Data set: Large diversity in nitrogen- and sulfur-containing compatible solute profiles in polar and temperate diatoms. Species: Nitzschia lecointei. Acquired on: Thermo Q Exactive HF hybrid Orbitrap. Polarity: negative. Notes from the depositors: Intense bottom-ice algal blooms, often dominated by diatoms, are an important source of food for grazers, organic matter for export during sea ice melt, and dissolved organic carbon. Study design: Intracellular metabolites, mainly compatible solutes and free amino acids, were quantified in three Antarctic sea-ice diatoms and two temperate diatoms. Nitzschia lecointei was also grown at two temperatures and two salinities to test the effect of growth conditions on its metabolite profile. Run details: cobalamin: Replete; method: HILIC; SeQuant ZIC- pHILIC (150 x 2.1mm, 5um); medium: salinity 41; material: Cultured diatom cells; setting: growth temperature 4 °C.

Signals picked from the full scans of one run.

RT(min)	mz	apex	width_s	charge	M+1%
16.02	60.947	3.5e5	18	-	-
16.02	61.036	3.0e5	84	-	-
16.02	176.932	1.3e5	21	-	-
16.03	122.035	7.0e5	4	-	-
16.03	163.062	6.9e5	13	-	-
16.03	81.045	6.9e5	7	-	-
16.03	123.055	6.3e5	8	-	-
16.03	82.040	6.2e5	11	-	-
16.03	121.051	5.5e5	6	-	-
16.03	130.040	5.4e5	10	-	-
16.03	159.067	5.0e5	15	-	-
16.03	108.019	4.9e5	7	-	-
16.03	95.024	4.8e5	7	-	-
16.03	107.024	4.5e5	10	-	-
16.03	65.997	4.0e5	10	-	-
16.03	138.066	3.8e5	11	-	-
16.03	90.009	3.7e5	7	-	-
16.03	149.046	3.7e5	6	-	-
16.03	125.035	3.6e5	8	-	-
16.03	67.029	2.9e5	8	-	-
16.03	99.019	2.9e5	27	-	-
16.03	111.019	2.6e5	13	-	-
16.03	137.035	2.6e5	34	-	-
16.03	187.062	2.3e5	12	-	-
16.03	144.056	2.2e5	29	-	-
16.03	173.046	2.2e5	7	-	-
16.03	123.019	2.2e5	19	-	-
16.03	108.056	1.9e5	9	-	-
16.03	114.935	1.8e5	114	-	-
16.03	190.073	1.5e5	12	-	-
16.03	165.078	1.5e5	9	-	-
16.03	89.023	1.4e5	7	-	-
16.03	216.089	1.2e5	11	-	-
16.03	120.019	1.1e5	10	-	-
16.05	214.080	2.9e5	43	-	-
16.05	60.979	2.4e5	21	-	-
16.05	166.062	1.6e5	8	-	-
16.05	117.018	1.3e5	12	-	-
16.06	61.010	1.7e5	6	-	-
16.06	131.082	1.3e5	12	-	-
16.06	113.023	1.1e5	16	-	-
16.06	133.059	1.1e5	8	-	-
16.12	101.060	1.3e5	20	-	-
16.12	94.029	1.1e5	9	-	-
16.14	171.011	1.4e5	10	-	-
16.15	61.017	3.0e5	8	-	-
16.15	87.019	1.5e5	47	-	-
16.19	61.017	5.2e5	5	-	-
16.19	96.976	1.1e5	11	-	-
16.22	138.019	1.1e5	8	-	-
16.23	60.979	2.3e5	16	-	-
16.23	173.083	1.3e5	15	-	-
16.23	127.050	8.8e4	8	-	-
16.25	92.024	6.8e5	7	-	-
16.25	136.051	6.3e5	10	-	-
16.25	68.013	6.3e5	10	-	-
16.25	82.029	6.0e5	5	-	-
16.25	134.035	5.8e5	10	-	-
16.25	150.066	5.5e5	4	-	-
16.25	122.035	5.1e5	4	-	-
16.25	95.024	4.5e5	4	-	-
16.25	171.067	4.3e5	5	-	-
16.25	66.009	4.2e5	6	-	-
16.25	107.024	4.0e5	4	-	-
16.25	118.040	3.9e5	7	-	-
16.25	159.067	3.4e5	5	-	-
16.25	124.051	3.2e5	7	-	-
16.25	108.019	3.1e5	4	-	-
16.25	149.046	2.6e5	5	-	-
16.25	189.078	2.5e5	9	-	-
16.25	177.078	2.3e5	10	-	-
16.25	152.046	2.2e5	5	-	-
16.25	173.046	2.2e5	6	-	-
16.25	198.078	1.8e5	13	-	-
16.25	113.035	1.4e5	9	-	-
16.25	72.992	1.3e5	7	-	-
16.25	96.056	1.1e5	15	-	-
16.25	206.952	9.1e4	9	-	-
16.25	115.003	8.3e4	7	-	-
16.26	227.425	2.0e5	21	-	-
16.26	249.970	1.5e5	21	-	-
16.26	160.051	1.3e5	9	-	-
16.26	88.003	1.2e5	9	-	-
16.28	72.008	1.3e5	7	-	-
16.31	190.073	1.7e5	9	-	-
16.31	123.019	1.3e5	7	-	-
16.33	65.997	1.9e5	7	-	-
16.33	283.637	9.2e4	15	-	-
16.34	61.010	1.9e5	16	-	-
16.34	123.901	1.6e5	8	-	-
16.40	113.023	1.1e5	16	-	-
16.42	61.115	5.3e5	9	-	-
16.44	60.973	1.6e5	22	-	-
16.44	95.979	7.6e4	7	-	-
16.45	159.067	6.2e5	10	-	-
16.45	90.009	6.2e5	6	-	-
16.45	175.062	5.9e5	10	-	-
16.45	186.078	5.3e5	10	-	-
16.45	147.067	4.6e5	23	-	-
16.45	162.067	4.3e5	22	-	-
16.45	121.040	4.1e5	6	-	-
16.45	133.040	3.1e5	6	-	-
16.45	160.051	3.1e5	4	-	-
16.45	214.081	3.0e5	8	-	-
16.45	159.030	1.4e5	6	-	-
16.47	249.970	1.6e5	10	-	-
16.47	206.163	1.0e5	16	-	-
16.48	100.039	9.9e4	8	-	-
16.50	60.957	2.9e5	22	-	-
16.50	227.429	2.2e5	29	-	-
16.50	115.039	1.4e5	44	-	-
16.50	114.055	9.4e4	6	-	-
16.53	189.078	4.5e5	6	-	-
16.53	107.024	4.4e5	20	-	-
16.53	161.045	2.7e5	78	-	-
16.53	96.056	2.2e5	8	-	-
16.53	119.024	2.1e5	16	-	-
16.53	164.046	2.0e5	22	-	-
16.55	123.055	4.6e5	11	-	-
16.55	61.115	4.6e5	9	-	-
16.55	61.027	3.1e5	14	-	-
16.55	85.028	8.2e4	9	-	-
16.56	152.046	1.8e5	7	-	-
16.56	110.043	1.2e5	5	-	-
16.56	140.046	1.1e5	10	-	-
16.58	60.947	3.2e5	27	-	-
16.58	227.425	2.2e5	8	-	-
16.58	141.001	1.4e5	15	-	-
16.58	112.039	8.3e4	21	-	-
16.59	67.029	1.9e5	20	-	-
16.59	61.006	1.7e5	12	-	-
16.59	123.901	1.2e5	12	-	-
16.61	213.074	2.6e5	12	-	-
16.62	101.060	1.2e5	10	-	-
16.64	108.019	4.3e5	19	-	-
16.64	93.008	3.3e5	15	-	-
16.64	108.056	1.6e5	10	-	-
16.64	138.030	1.3e5	14	-	-
16.65	61.017	5.5e5	11	-	-
16.65	89.023	1.1e5	21	-	-
16.67	95.024	4.5e5	16	-	-
16.67	137.035	2.1e5	25	-	-
16.67	178.062	1.4e5	12	-	-
16.67	164.082	1.2e5	8	-	-
16.69	192.972	1.2e5	7	-	-
16.70	82.040	4.6e5	23	-	-
16.70	134.981	2.0e5	8	-	-
16.70	185.083	1.5e5	8	-	-
16.70	158.072	1.4e5	6	-	-
16.70	158.046	1.3e5	12	-	-
16.70	249.970	1.2e5	13	-	-
16.75	184.062	2.0e5	11	-	-
16.75	176.932	1.7e5	94	-	-
16.75	73.028	1.2e5	7	-	-
16.76	238.892	1.4e5	7	-	-
16.78	66.009	5.5e5	23	-	-
16.78	61.002	4.5e5	11	-	-
16.78	227.426	2.0e5	17	-	-
16.78	94.029	1.6e5	24	-	-
16.78	100.039	1.3e5	17	-	-
16.78	99.008	1.2e5	13	-	-
16.79	61.027	3.5e5	7	-	-
16.79	61.017	3.4e5	13	-	-
16.79	61.005	2.9e5	14	-	-
16.81	113.035	1.8e5	18	-	-
16.81	133.984	1.8e5	39	-	-
16.83	115.039	1.3e5	20	-	-
16.83	114.055	1.0e5	7	-	-
16.83	191.019	1.0e5	10	-	-
16.84	82.029	7.0e5	16	-	-
16.84	150.066	6.5e5	23	-	-
16.84	110.035	5.0e5	15	-	-
16.84	124.051	4.1e5	8	-	-
16.84	65.997	4.1e5	21	-	-
16.84	138.066	4.0e5	4	-	-
16.84	60.957	3.4e5	53	-	-
16.84	125.035	3.4e5	14	-	-
16.84	96.008	3.2e5	7	-	-
16.84	111.019	2.1e5	31	-	-
16.84	112.998	1.3e5	11	-	-
16.84	123.019	1.2e5	9	-	-
16.87	117.018	1.5e5	38	-	-
16.87	88.003	1.0e5	14	-	-
16.89	101.060	1.1e5	13	-	-
16.90	87.019	1.3e5	36	-	-
16.92	61.010	1.9e5	19	-	-
16.95	60.947	4.4e5	8	-	-
16.97	61.036	3.0e5	49	-	-
16.98	60.967	6.2e5	27	-	-
17.00	283.637	8.3e4	13	-	-
17.01	61.115	4.5e5	7	-	-
17.01	238.949	1.7e5	38	-	-
17.01	115.075	1.5e5	86	-	-
17.03	72.008	1.3e5	28	-	-
17.05	132.983	5.7e5	55	-	-
17.06	111.008	1.3e5	11	-	-
17.08	60.974	1.6e5	22	-	-
17.08	110.024	1.0e5	23	-	-
17.08	115.003	9.4e4	9	-	-
17.09	160.051	1.8e5	22	-	-
